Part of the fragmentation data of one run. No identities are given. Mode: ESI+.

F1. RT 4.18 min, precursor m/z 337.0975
m/z:
99.0472 101.0217 109.0983 111.0025 135.1150 149.0989 181.0826 205.0584 206.1645 211.0663 229.9842 235.1293 239.1185 263.1837 301.1685 308.1646 309.0622 311.0612 319.0612 321.3275 335.1854 335.2198
RelativeIntensity:
21.4 18.8 18.8 20.5 18.8 18.8 19.6 18.8 18.8 24.1 19.6 18.8 18.8 20.5 19.6 21.4 19.6 18.8 19.6 24.1 30.4 100.0

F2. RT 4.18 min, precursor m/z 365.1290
m/z:
107.0377 109.0671 116.0503 123.0802 135.0411 149.0625 153.0553 164.0793 176.0719 178.1304 187.1061 243.0992 243.2063 249.1519 251.1297 289.1830 293.1242 310.8753 329.1402 338.0403 349.1847 363.1945
RelativeIntensity:
74.1 70.4 81.5 88.9 77.8 85.2 70.4 74.1 85.2 81.5 85.2 100.0 77.8 74.1 92.7 74.1 70.4 77.8 77.8 77.8 74.1 88.9

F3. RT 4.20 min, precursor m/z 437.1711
m/z:
91.0514 97.0647 111.0800 125.0644 135.0804 142.0764 145.0268 154.9551 157.0484 163.0419 173.0930 181.0473 201.1129 203.1780 223.1314 231.0347 235.1318 259.1354 283.0758 317.1372 377.1552 435.2448
RelativeIntensity:
18.1 18.1 19.0 19.8 21.6 20.7 22.4 22.4 21.6 20.7 23.3 19.0 21.6 24.1 20.7 19.0 32.8 19.8 19.0 24.1 100.0 25.0

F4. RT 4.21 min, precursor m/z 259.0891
m/z:
103.0743 111.1149 117.0892 123.1132 125.0980 139.1122 153.0872 163.0723 164.0783 167.1436 177.1155 191.0592 192.0719 193.1645 201.1821 215.1994 223.1326 228.0615 230.0716 257.1771 257.2463 259.0929
RelativeIntensity:
2.7 3.2 4.2 2.4 2.5 2.4 2.8 2.4 7.4 3.0 3.5 2.4 2.8 3.0 6.1 2.8 2.9 2.5 2.5 2.8 14.5 100.0

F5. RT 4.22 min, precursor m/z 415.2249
m/z:
91.0533 105.0701 133.1096 155.0986 171.1011 172.1134 177.0917 189.1099 193.1176 227.1263 250.1130 251.1958 259.0917 261.1100 262.1138 299.0846 379.2459 383.2583 397.2193 398.2461 401.2215 415.2296
RelativeIntensity:
6.5 6.3 6.8 6.5 12.0 11.2 6.5 18.0 6.3 29.7 6.3 9.8 14.2 22.1 8.2 7.1 9.8 7.1 32.7 6.5 6.5 100.0

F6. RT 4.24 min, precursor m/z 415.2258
m/z:
107.0963 109.1003 111.0800 121.0636 125.0947 126.1004 169.0907 171.0998 172.1141 189.1111 227.1275 259.0905 261.1089 277.1693 294.0516 299.1603 316.6579 361.2424 364.2414 379.2133 397.2233 415.2304
RelativeIntensity:
5.8 6.1 5.4 5.8 9.4 5.4 6.1 17.5 11.7 18.4 36.3 9.6 13.7 5.8 5.4 6.1 6.7 8.7 5.6 7.8 26.5 100.0

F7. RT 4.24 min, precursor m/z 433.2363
m/z:
97.0960 107.0839 125.0937 145.0794 154.0999 171.1036 189.1120 194.0941 227.1260 227.1586 228.1290 245.1371 246.1401 282.1165 293.1268 300.1652 361.0837 370.1695 397.2200 398.2285 415.2296 416.2339
RelativeIntensity:
4.6 4.6 10.7 5.0 5.5 8.2 11.6 4.8 80.0 5.9 9.2 100.0 10.7 4.8 4.8 5.9 5.0 5.5 29.0 4.8 60.5 20.4

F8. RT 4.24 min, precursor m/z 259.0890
m/z:
103.0761 106.0526 115.0500 118.1003 121.0986 131.1100 139.0019 152.0827 163.0774 173.0328 176.9435 177.1578 193.0844 206.0702 221.0691 226.2157 227.1047 236.9558 243.2434 246.1420 257.2479 259.0929
RelativeIntensity:
14.9 16.3 17.0 20.6 22.0 16.3 15.6 17.0 36.2 15.6 23.4 15.6 22.7 19.9 17.0 18.4 16.3 17.0 22.7 17.7 16.3 100.0

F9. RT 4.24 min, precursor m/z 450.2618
m/z:
141.1078 177.1128 195.0648 208.0627 225.0779 227.1272 228.1276 245.1363 246.1418 295.0411 321.0245 325.2274 331.2137 349.0582 383.0520 397.2215 398.2283 401.3000 415.2313 416.2419 430.0802 448.2645
RelativeIntensity:
5.9 5.6 5.6 5.4 5.6 15.1 17.5 100.0 6.5 5.9 5.4 6.7 7.3 6.2 6.7 20.2 9.9 5.4 35.7 7.5 6.2 8.1

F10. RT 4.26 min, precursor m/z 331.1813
m/z:
105.0314 106.0368 135.1219 137.0585 139.1098 149.0585 150.0621 153.0872 177.0898 179.1040 183.0543 191.1759 195.0978 276.1574 277.1777 293.0297 295.2221 311.0540 311.0926 313.0595 313.2022 314.2602
RelativeIntensity:
37.9 10.3 5.0 6.0 5.0 100.0 22.9 5.5 22.1 5.0 5.3 4.8 6.5 5.3 5.0 4.8 8.5 4.8 5.0 8.0 6.5 5.0

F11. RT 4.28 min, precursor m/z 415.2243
m/z:
98.0996 105.0293 116.0536 125.0954 135.0780 149.0261 153.0896 171.0984 172.1069 175.1181 183.1431 189.1101 190.1158 199.1475 227.1260 257.1516 261.1087 262.1075 333.1959 372.0999 397.2239 399.2324
RelativeIntensity:
11.0 10.5 17.1 28.1 11.4 10.5 18.0 24.6 18.4 11.4 10.5 50.9 16.2 11.8 100.0 13.2 14.0 25.9 14.9 11.0 21.9 14.5

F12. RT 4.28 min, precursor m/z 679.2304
m/z:
105.0680 107.0521 123.1220 142.0777 163.0774 164.0691 165.1251 191.0399 247.0474 334.1874 337.1037 338.1053 365.1320 366.1355 367.2071 382.2431 445.1816 471.1960 472.2025 499.3103 527.2374 676.3092
RelativeIntensity:
10.6 10.2 9.4 9.0 10.2 9.0 10.6 10.2 9.0 11.0 55.9 19.2 100.0 19.2 13.5 9.4 10.6 18.8 12.7 10.2 10.6 9.8

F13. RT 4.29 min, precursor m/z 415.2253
m/z:
97.1019 107.0832 116.0503 125.0947 143.1034 171.1004 172.1195 189.1105 193.1294 209.1139 227.1263 228.1289 235.1274 243.0761 261.1107 332.1879 361.2352 379.2480 397.2225 398.2224 399.2363 415.2306
RelativeIntensity:
5.4 2.7 4.0 5.2 2.7 13.1 4.5 12.4 2.4 3.3 42.5 7.0 3.6 2.2 7.4 2.9 4.7 3.7 10.2 2.7 3.0 100.0

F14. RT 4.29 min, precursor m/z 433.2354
m/z:
97.1010 107.0833 111.0800 117.0710 125.0943 153.0921 171.0994 172.1056 189.1104 227.1269 228.1312 229.1337 245.1374 246.1368 247.1429 397.2204 398.2226 399.2262 415.2308 416.2342 417.2389
RelativeIntensity:
8.9 2.7 3.1 2.5 6.0 2.5 10.6 2.7 10.7 98.0 17.7 3.1 46.0 5.8 4.5 28.5 8.3 5.4 100.0 27.0 2.8

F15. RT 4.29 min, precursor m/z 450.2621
m/z:
93.0734 98.1016 107.0828 109.1013 126.0982 143.1034 171.1009 182.0712 188.0510 189.1083 193.1176 227.1258 228.1303 245.1377 246.1393 274.1688 397.2198 398.2218 415.2312 416.2348 417.2336 448.2415
RelativeIntensity:
3.0 2.9 5.6 3.7 2.9 3.0 4.1 3.5 3.3 6.2 3.0 59.1 7.1 41.0 12.5 3.0 24.0 10.0 100.0 28.0 6.6 4.5

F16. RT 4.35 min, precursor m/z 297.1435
m/z:
93.0684 95.0838 103.0742 107.0483 108.0514 133.0637 139.1097 159.1156 163.1002 163.1434 165.9871 224.1719 239.2401 243.0666 257.2466 258.2475 261.0944 265.1482 275.2560 279.2372 295.2115 295.2219
RelativeIntensity:
4.5 4.5 4.1 100.0 16.0 14.2 7.7 4.8 4.1 4.7 4.1 4.3 5.6 4.1 48.2 6.1 4.8 4.3 8.6 4.5 4.3 6.3

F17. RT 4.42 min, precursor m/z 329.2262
m/z:
95.0847 105.0328 109.1019 116.0566 124.0437 133.1004 139.1060 149.0584 151.1146 153.1241 155.1054 155.1308 157.1200 173.1173 192.0663 195.1378 276.1967 286.2793 293.2090 294.2114 311.2219 312.1947
RelativeIntensity:
7.6 30.9 14.4 7.6 8.2 7.6 16.5 100.0 7.4 7.4 27.3 9.4 26.5 18.2 7.9 14.1 11.8 9.7 55.3 8.8 12.1 7.6

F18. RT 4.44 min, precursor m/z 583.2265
m/z:
105.0691 117.0696 142.0753 143.0819 181.0370 181.0764 203.0900 211.1297 261.1104 379.2418 384.2007 411.2300 417.1862 464.7430 480.1049 523.2148 563.3354 567.3992 580.3395 581.2886 581.3526 583.2352
RelativeIntensity:
7.5 12.6 9.9 12.0 7.5 7.2 7.8 12.3 12.9 9.6 8.4 7.8 7.5 7.2 7.2 16.2 8.7 7.5 12.9 11.7 23.7 100.0

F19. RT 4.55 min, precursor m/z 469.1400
m/z:
95.0497 108.0912 109.0649 123.0844 135.0779 163.0823 164.0766 195.1340 221.1191 230.0291 261.1063 281.8658 307.1911 313.2280 337.1156 433.1321 433.2581 435.2692 449.2806 464.2241 466.2389 469.1451
RelativeIntensity:
10.6 8.7 9.1 7.9 8.7 7.9 10.6 8.7 8.7 8.3 27.9 8.3 8.3 9.4 10.2 9.1 8.3 13.6 10.6 10.6 8.7 100.0

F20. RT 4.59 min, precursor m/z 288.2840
m/z:
103.0762 105.0292 106.0853 112.9442 120.0790 123.0795 140.1175 145.0290 156.1402 165.0867 171.1158 176.1588 197.1081 200.0611 209.1512 221.1222 227.1615 244.1557 264.9151 275.0710 286.1748 286.2779
RelativeIntensity:
30.4 34.8 100.0 31.9 29.0 68.1 31.9 39.1 29.0 33.3 36.2 30.4 31.9 34.8 31.9 29.0 29.0 31.9 36.2 31.9 36.2 60.9

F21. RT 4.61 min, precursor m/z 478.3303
m/z:
99.0510 101.0576 109.0640 153.0920 183.0978 201.1650 209.1525 216.9030 230.1227 235.0965 235.1382 241.1594 271.1498 294.1741 316.2811 317.2838 319.1462 414.4737 440.2326 455.2127 475.2626 478.3360
RelativeIntensity:
4.7 6.1 5.1 5.3 4.9 4.9 4.9 4.9 5.7 5.1 5.3 8.0 8.5 8.5 37.6 10.6 4.9 5.3 5.1 4.9 6.3 100.0

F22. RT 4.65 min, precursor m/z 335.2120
m/z:
84.9405 111.1134 121.1007 149.0584 149.0915 150.0619 151.0639 152.1488 155.0960 161.1333 170.0978 171.1392 219.0987 235.0925 236.1026 256.1164 256.1386 257.1037 280.0697 295.1298 319.1853 335.2161
RelativeIntensity:
14.5 12.3 11.7 52.0 11.7 43.6 11.7 12.9 14.5 12.3 12.3 11.7 12.3 12.3 12.9 14.5 14.5 15.6 13.4 12.3 17.9 100.0

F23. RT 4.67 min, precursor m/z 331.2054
m/z:
105.0323 125.0943 149.0586 150.0607 151.0692 151.1059 165.1262 171.1008 184.0697 188.1053 189.1091 190.1094 200.1089 205.1948 247.2597 254.0872 259.1960 267.1104 279.1928 280.1960 295.1896 298.2083
RelativeIntensity:
16.1 8.1 100.0 19.9 5.1 4.7 4.7 16.9 5.1 4.9 25.2 9.5 4.7 5.5 4.7 5.7 5.5 4.9 9.5 5.1 5.5 4.7

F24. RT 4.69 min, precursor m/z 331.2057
m/z:
105.0320 105.0700 120.0681 120.9083 125.0932 126.9815 143.1033 149.0582 149.1328 150.0618 166.0742 171.1054 189.1165 190.0355 193.0291 204.0204 255.1035 279.1928 280.2037 295.1893 295.2293 313.2036
RelativeIntensity:
27.1 6.2 4.9 7.2 5.1 4.9 4.9 100.0 6.5 15.5 8.8 5.1 7.6 7.2 5.3 5.3 5.6 16.4 8.6 5.1 5.3 5.1

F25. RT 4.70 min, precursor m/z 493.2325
m/z:
98.0583 101.0616 162.1216 165.1608 169.0855 171.0976 183.1006 193.1590 227.1826 228.1364 277.0998 289.0984 302.1456 331.2028 337.1049 337.1633 387.2464 391.2159 426.1392 427.1248 437.2843 493.2363
RelativeIntensity:
5.5 5.2 5.7 6.5 5.0 5.5 5.2 5.7 6.5 5.5 5.2 5.0 5.7 5.0 5.2 6.0 6.0 6.0 5.5 5.7 5.2 100.0

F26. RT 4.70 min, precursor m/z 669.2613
m/z:
105.0689 129.0669 130.0696 141.0690 142.0755 143.0807 159.0780 163.0757 169.1001 170.1030 190.9108 193.0871 201.0185 228.1455 263.0804 269.1224 298.7717 410.2065 427.2727 475.3032 583.0919 669.2712
RelativeIntensity:
8.3 8.9 7.9 12.2 7.6 7.6 8.3 9.9 18.2 12.9 7.6 7.6 7.6 11.9 8.3 10.3 8.3 8.3 7.9 7.6 7.6 100.0

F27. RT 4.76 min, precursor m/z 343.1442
m/z:
103.0400 105.0333 106.0342 107.0500 127.0197 129.0511 131.1078 152.1195 153.0085 153.0872 158.0991 159.1132 161.0905 163.0751 164.0765 183.1351 206.1131 263.2031 296.0940 335.6684 340.2957 341.1958
RelativeIntensity:
10.8 20.9 10.1 9.7 9.7 7.2 7.2 7.6 8.3 8.7 8.7 7.9 7.9 100.0 35.7 9.0 9.7 7.6 11.9 10.1 7.6 8.7

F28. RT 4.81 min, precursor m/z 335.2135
m/z:
105.0333 105.0680 113.0605 121.1051 149.0580 150.0621 151.0742 173.0040 180.0940 181.1173 206.0845 213.0755 233.1335 249.2020 251.0949 257.0432 276.2201 279.2307 297.0833 313.2036 333.2011 335.2163
RelativeIntensity:
3.0 3.5 2.8 3.1 16.5 10.9 3.0 2.8 3.1 2.8 3.0 3.5 3.1 4.5 3.0 3.0 3.9 4.6 3.0 4.2 9.0 100.0

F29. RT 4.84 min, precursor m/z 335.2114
m/z:
105.0293 106.0355 125.0932 149.0584 150.0630 154.9970 172.1133 205.0838 215.0535 220.9035 241.1301 248.1297 259.1608 273.1688 277.1792 289.2471 299.1842 317.2064 319.2184 320.2020 333.1703 333.2045
RelativeIntensity:
64.3 100.0 52.4 85.7 100.0 50.0 66.7 50.0 52.4 47.6 52.4 66.7 47.6 52.4 64.3 54.8 54.8 50.0 88.1 52.4 97.7 95.2

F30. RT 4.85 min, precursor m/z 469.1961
m/z:
91.0524 99.0788 105.0729 106.0710 107.0479 111.0821 141.1125 147.1185 155.0317 169.1010 280.1330 281.1689 315.6609 319.1712 322.6509 341.1397 349.1756 389.2404 409.1765 433.2569 451.3272 467.1850
RelativeIntensity:
24.2 25.3 26.4 24.2 24.2 26.4 36.3 25.3 25.3 27.5 24.2 30.8 24.2 28.6 30.8 24.2 25.3 25.3 100.0 26.4 36.3 24.2

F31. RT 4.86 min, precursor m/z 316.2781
m/z:
95.0847 105.0329 107.0850 109.1003 121.0899 123.1044 130.9985 131.0827 137.1284 141.0841 149.0586 149.0965 161.1331 177.0863 215.0652 277.0998 280.2607 281.2700 297.2092 298.2723 299.2726 316.2820
RelativeIntensity:
12.4 25.1 11.5 6.8 7.8 7.1 7.1 6.8 6.8 6.8 63.3 9.6 6.8 8.4 7.1 7.8 23.3 7.5 13.0 40.1 11.5 100.0

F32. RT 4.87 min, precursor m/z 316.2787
m/z:
105.0315 121.0986 149.0587 149.1280 150.0632 155.1078 173.1174 177.0886 207.2097 245.0763 255.2549 262.2491 269.2007 279.1958 280.2038 280.2631 281.2682 282.2668 293.0637 296.6894 298.2725 299.2781
RelativeIntensity:
9.3 6.3 100.0 5.8 23.9 20.9 5.8 8.8 10.6 5.0 6.3 5.5 8.1 8.8 7.1 17.1 6.3 5.5 6.0 6.5 16.4 9.1

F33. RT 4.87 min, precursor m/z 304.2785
m/z:
119.0095 131.9742 147.1172 163.1459 165.0643 175.9821 176.1193 179.9979 189.1230 197.0831 225.0927 227.1197 227.1616 247.1223 256.2604 267.1495 269.1746 271.1353 275.0517 285.2340 285.2776 304.2825
RelativeIntensity:
4.3 3.9 3.8 3.9 4.1 3.8 3.9 3.8 3.9 4.1 4.1 4.1 3.8 3.8 9.4 3.9 4.3 3.8 3.9 4.5 11.0 100.0

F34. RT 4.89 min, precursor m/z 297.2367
m/z:
95.0856 103.0702 107.0858 111.0813 121.0995 125.1288 127.1127 135.1157 149.1304 153.1251 165.1633 177.1604 233.2270 239.2339 257.2451 258.2495 261.2187 262.2203 275.2539 279.1946 279.2297 281.2378
RelativeIntensity:
13.4 12.7 15.4 12.7 22.1 14.1 20.1 14.1 12.7 13.4 9.4 12.0 17.1 18.7 100.0 19.1 25.8 11.0 18.7 10.0 27.1 11.7

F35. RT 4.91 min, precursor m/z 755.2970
m/z:
95.0459 119.0888 133.1049 139.0745 169.0966 177.0518 180.0858 181.0840 184.0675 209.1253 227.1224 235.1473 253.1540 259.0839 395.1750 396.1902 415.2633 570.7947 615.2869 695.2772 713.9385 753.4559
RelativeIntensity:
66.7 52.4 61.9 54.8 54.8 54.8 64.3 59.5 54.8 57.2 57.2 100.0 57.2 61.9 88.1 61.9 64.3 57.2 71.5 59.5 85.7 66.7

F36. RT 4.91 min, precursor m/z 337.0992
m/z:
105.0414 117.0654 121.0679 123.1131 125.0287 128.0614 131.0826 131.1054 157.0906 223.2084 225.0777 239.1059 239.2412 278.0967 286.1512 296.2613 303.1502 320.2197 321.2059 335.1816 335.2188 337.1037
RelativeIntensity:
2.7 3.2 3.4 3.0 3.8 3.3 3.8 2.6 3.2 2.6 2.7 2.7 2.6 2.9 2.6 2.7 2.6 2.7 2.7 2.5 10.8 100.0

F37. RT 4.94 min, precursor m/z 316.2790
m/z:
105.0326 119.0897 126.1003 149.0586 150.0608 171.0971 177.0881 183.1412 187.0705 189.1101 207.2047 217.1021 250.2541 251.2365 262.2506 263.2331 268.2618 280.2615 281.2602 298.2724 299.2722 316.2830
RelativeIntensity:
14.7 3.5 3.6 42.3 17.9 3.6 5.8 3.7 3.7 5.9 3.6 3.6 4.0 3.6 7.6 5.1 6.0 25.0 7.0 32.9 6.5 100.0

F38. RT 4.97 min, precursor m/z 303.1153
m/z:
105.0333 111.0401 113.0541 113.1302 123.0469 149.0607 150.0617 163.0759 202.1079 204.1481 211.1371 213.1218 221.1487 243.0479 247.2538 283.0253 284.2039 284.2307 285.2790 286.2803 301.1060 303.1189
RelativeIntensity:
5.1 5.6 5.3 5.3 6.6 10.4 9.1 7.1 5.6 5.1 5.1 6.6 6.1 11.2 5.6 5.6 5.8 5.3 20.6 7.4 6.1 100.0

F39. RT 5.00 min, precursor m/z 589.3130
m/z:
125.0966 139.0729 171.0996 213.1105 227.1264 228.1300 365.1978 383.2032 384.2057 397.2173 398.2359 401.2141 402.2184 403.2169 415.2308 416.2300 535.2903 553.2983 554.2988 555.3007 571.3082 572.3136
RelativeIntensity:
9.7 7.4 11.5 29.8 49.5 7.7 8.6 38.6 8.7 23.7 9.9 100.0 30.8 11.2 40.6 10.9 26.5 36.5 24.0 8.9 55.9 29.8

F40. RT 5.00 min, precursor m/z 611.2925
m/z:
93.0752 111.0757 119.0723 124.0812 125.0945 127.0733 165.1249 211.0818 220.1387 249.1390 257.1035 263.0705 290.1234 313.2069 365.1409 366.1826 380.2861 403.2216 423.1952 475.3245 559.3683 609.3168
RelativeIntensity:
45.2 35.5 43.5 37.1 59.7 38.7 41.9 37.1 40.3 38.7 35.5 37.1 37.1 38.7 48.4 38.7 45.2 51.6 45.2 38.7 43.5 100.0

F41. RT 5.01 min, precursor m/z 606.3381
m/z:
107.0844 125.0956 213.1116 227.1286 228.1283 245.1329 365.1348 366.1385 383.2060 384.2070 398.2245 401.2147 402.2181 415.2325 419.2197 553.3003 554.2964 556.3100 569.3753 571.3058 572.3105 573.3090
RelativeIntensity:
21.3 12.1 9.8 52.8 10.5 18.0 21.0 12.5 43.6 9.8 9.8 86.6 11.1 50.5 17.4 36.1 27.9 10.2 10.2 100.0 19.7 10.8

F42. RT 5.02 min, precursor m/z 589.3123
m/z:
107.0828 125.0945 213.1107 227.1270 228.1274 231.1189 383.2029 384.2076 387.2382 397.2193 401.2154 402.2192 415.2308 416.2325 417.2370 537.3397 553.3002 554.3006 555.3092 571.3055 572.3166 573.3155
RelativeIntensity:
9.4 14.5 24.5 57.8 12.4 7.0 46.6 11.6 7.6 16.9 100.0 30.3 44.4 14.3 10.6 7.8 51.4 22.1 8.4 46.0 10.6 7.8

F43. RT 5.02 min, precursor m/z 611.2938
m/z:
105.0679 123.1175 123.8974 160.0875 198.1086 203.1521 219.2104 225.0985 233.1181 313.1013 324.1630 366.1353 394.1901 405.3162 443.2535 581.3356 589.1562 593.3644 600.1958 609.3253 609.3383 611.3029
RelativeIntensity:
6.4 6.1 7.8 6.6 6.1 9.0 7.2 6.4 6.1 8.4 7.2 8.7 7.8 7.2 7.2 6.4 6.4 8.4 6.9 13.0 9.0 100.0

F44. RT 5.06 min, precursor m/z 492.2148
m/z:
105.0323 106.0382 107.0499 117.0884 149.0268 149.0582 150.0625 163.0748 186.1363 190.0683 193.0846 193.9721 195.0896 207.0960 231.0979 261.1122 265.1064 311.1064 341.1007 342.1064 457.2894 489.2680
RelativeIntensity:
23.8 7.3 6.7 36.4 6.7 100.0 10.9 11.7 7.3 7.0 35.8 7.0 19.9 7.3 7.0 10.6 24.6 7.0 35.2 21.7 9.4 7.6

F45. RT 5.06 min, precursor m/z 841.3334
m/z:
105.0703 106.0771 165.0867 196.1157 213.1230 214.1098 221.1345 237.1730 279.1705 279.2683 280.1794 297.1880 321.1383 333.6931 339.1900 401.1643 437.2056 541.2394 679.4405 781.3093 838.4119 839.5001
RelativeIntensity:
84.8 54.3 56.5 52.2 76.1 52.2 86.9 97.8 100.0 52.2 82.6 89.1 63.0 52.2 60.9 56.5 54.3 60.9 54.3 78.2 84.8 73.9

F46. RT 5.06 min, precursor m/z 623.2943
m/z:
91.0513 115.9902 135.0756 147.1147 167.9730 241.9489 247.9355 248.9276 261.1072 323.1269 323.1879 330.0892 361.1892 374.0428 385.8195 400.6747 415.2361 455.9808 608.3395 621.2846 621.3295 623.3023
RelativeIntensity:
7.6 11.0 8.6 8.2 7.9 9.3 8.9 7.9 12.0 8.2 8.9 8.6 7.9 9.3 10.0 8.2 7.9 13.1 8.2 10.3 15.8 100.0

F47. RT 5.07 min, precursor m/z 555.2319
m/z:
117.0684 145.0004 149.0940 151.0791 187.0897 209.1209 211.1615 233.0849 245.1292 285.1399 345.2316 349.1993 371.0726 411.2178 505.3497 521.3549 530.9873 538.4813 552.3267 552.7475 553.3077 555.2397
RelativeIntensity:
17.7 11.5 8.5 10.4 8.8 9.6 10.4 10.8 9.2 8.5 9.2 8.5 9.6 10.0 13.5 10.4 10.0 9.2 8.8 9.2 8.8 100.0

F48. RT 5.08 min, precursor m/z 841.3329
m/z:
91.0543 105.0684 131.0816 147.0786 157.0981 167.0827 169.1006 182.0630 187.1060 193.0956 195.1181 196.1200 254.0651 281.1512 357.2103 412.7231 421.2007 423.1320 541.2338 601.2650 837.3826 841.3441
RelativeIntensity:
8.3 10.0 11.2 15.9 12.7 7.7 7.1 7.1 7.7 7.4 9.1 7.1 7.1 8.9 7.1 6.8 12.1 6.8 10.3 7.4 8.0 100.0

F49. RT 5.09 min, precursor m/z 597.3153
m/z:
171.1028 211.0806 213.1596 217.0641 223.0630 227.1239 229.1586 261.1072 268.1285 279.2020 313.1367 343.1475 355.1765 371.1339 388.2368 415.2245 421.3099 514.7307 559.3268 560.3740 595.3398 597.3229
RelativeIntensity:
2.8 2.4 2.5 2.7 2.6 4.5 3.7 2.5 2.8 4.2 2.6 2.5 2.4 2.6 3.0 2.8 2.7 2.5 4.0 2.5 10.6 100.0

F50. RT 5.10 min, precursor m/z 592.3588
m/z:
125.0943 227.1249 228.1329 245.1358 293.2039 313.1995 369.2243 387.2376 388.2368 397.2228 399.2346 415.2335 416.2395 455.2595 539.3202 540.3212 557.3303 558.3344 575.3417 575.4118 576.3445 589.3026
RelativeIntensity:
24.6 48.9 16.4 12.7 14.9 17.9 39.9 76.5 45.9 23.5 16.8 41.0 14.2 13.8 41.4 21.6 100.0 35.1 29.5 13.1 13.4 20.5

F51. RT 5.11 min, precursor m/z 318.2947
m/z:
93.0676 100.0866 131.0849 149.0571 177.0860 178.0963 184.0400 235.2411 240.2602 252.2754 254.2832 258.0800 264.2660 269.1353 274.1455 282.2777 283.2833 300.2877 301.1324 301.2881 316.3203 318.2986
RelativeIntensity:
1.9 2.1 2.4 3.4 2.5 1.9 1.9 2.9 2.1 3.1 2.0 2.1 2.8 2.0 2.0 22.6 4.2 32.0 2.2 11.4 6.2 100.0

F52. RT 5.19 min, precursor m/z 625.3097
m/z:
97.1024 105.0699 113.0900 125.0935 151.1156 167.9394 171.1061 182.9680 209.0575 215.1233 227.1257 245.1476 438.2198 453.2464 593.3670 622.0258 622.4003 623.0431 623.2623 623.4005 623.5104 625.3173
RelativeIntensity:
1.4 1.5 1.5 3.1 1.4 1.4 1.4 1.4 1.5 1.4 3.3 1.4 1.8 1.7 1.5 3.2 2.0 1.5 2.8 1.5 1.5 100.0

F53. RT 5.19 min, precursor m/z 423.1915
m/z:
187.0433 207.1359 225.0836 243.1594 252.2017 261.1777 277.1757 289.0170 323.2232 324.1021 331.2821 338.1787 355.0900 357.2325 371.2179 377.1019 381.1162 402.2639 403.2215 409.2765 421.2194 421.2932
RelativeIntensity:
43.5 45.6 58.7 41.3 45.6 47.8 67.4 50.0 39.1 50.0 43.5 45.6 52.1 50.0 52.1 41.3 56.5 54.3 43.5 52.1 100.0 97.8

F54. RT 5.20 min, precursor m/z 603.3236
m/z:
125.0947 153.0926 171.1003 227.1263 245.1439 261.1061 365.1356 366.1322 393.2292 397.2210 398.2248 415.2312 416.2328 417.2464 429.2482 549.3040 567.3158 568.3196 569.3290 585.3250 586.3343 601.3806
RelativeIntensity:
9.2 7.9 9.2 38.7 13.4 15.4 39.9 10.2 7.9 40.7 17.9 100.0 21.1 9.2 10.2 14.1 55.3 22.8 7.9 77.7 19.1 9.9

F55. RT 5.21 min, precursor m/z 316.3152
m/z:
91.0551 105.0326 137.0584 149.0586 150.0627 163.0290 163.0722 167.0980 171.0949 197.1109 210.0419 212.7620 220.2036 243.2153 247.1097 261.2196 278.1796 279.2315 283.1799 289.3416 302.2180 316.3187
RelativeIntensity:
4.6 22.5 4.0 52.0 8.6 3.8 3.8 4.0 4.6 4.2 5.0 4.8 3.8 3.8 4.8 4.2 4.2 7.0 3.8 4.8 4.6 100.0

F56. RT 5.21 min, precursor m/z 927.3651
m/z:
133.0980 139.0698 160.0750 169.0997 191.1040 203.0825 225.1254 256.9663 321.9268 341.9368 365.2109 453.9443 507.2329 565.9589 566.9738 568.2548 628.2756 687.2883 790.9882 923.0110 924.0135 925.0110
RelativeIntensity:
6.1 6.6 6.1 10.3 8.3 6.1 6.6 8.8 7.6 8.3 8.6 12.0 8.3 10.5 8.3 6.8 8.1 6.6 15.6 100.0 36.9 11.0

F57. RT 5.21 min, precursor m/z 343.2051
m/z:
91.0551 105.0325 106.0342 108.0871 121.1029 125.0964 163.0739 164.0725 165.0826 177.0201 189.0527 195.1396 211.0602 227.1195 235.0863 258.2493 279.2351 287.1105 291.1911 293.0975 308.2980 310.2478
RelativeIntensity:
7.9 34.5 18.3 7.6 9.3 12.4 100.0 10.7 8.3 9.0 7.2 7.2 6.9 6.9 9.3 8.3 6.9 9.7 12.1 7.2 11.0 7.9

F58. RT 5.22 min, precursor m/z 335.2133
m/z:
105.0333 123.1153 149.0574 150.0618 166.1280 169.0544 201.1452 211.9509 213.0870 218.1022 219.1017 220.1093 227.1165 233.1273 250.9090 279.2351 280.2294 294.2302 297.2272 317.2137 333.2049 335.2176
RelativeIntensity:
4.4 2.4 14.9 13.4 2.2 2.4 3.9 2.2 2.8 2.2 2.5 2.2 2.4 2.2 2.2 2.2 2.2 2.3 2.2 4.2 5.4 100.0

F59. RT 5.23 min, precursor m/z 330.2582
m/z:
105.0326 105.0700 106.0341 135.1161 149.0589 163.1163 169.0389 173.1144 175.1496 191.1827 195.1355 211.1279 217.0611 231.2116 249.2238 251.2366 277.2131 278.2237 279.2252 295.2234 296.2297 297.1979
RelativeIntensity:
19.1 7.3 8.4 9.4 100.0 11.8 6.8 7.1 6.5 6.5 8.4 7.3 6.5 9.2 6.8 7.9 31.9 7.6 9.9 10.7 9.2 8.6

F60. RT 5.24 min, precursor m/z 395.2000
m/z:
105.0331 123.0436 129.0539 177.0903 178.0938 183.1004 195.0993 201.1096 202.1129 273.1700 274.1721 377.1942
RelativeIntensity:
20.6 3.5 2.5 100.0 12.1 5.1 4.0 11.0 2.3 17.2 3.3 10.4

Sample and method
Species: Homo sapiens
MS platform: maXis
Material: skin swab
Title: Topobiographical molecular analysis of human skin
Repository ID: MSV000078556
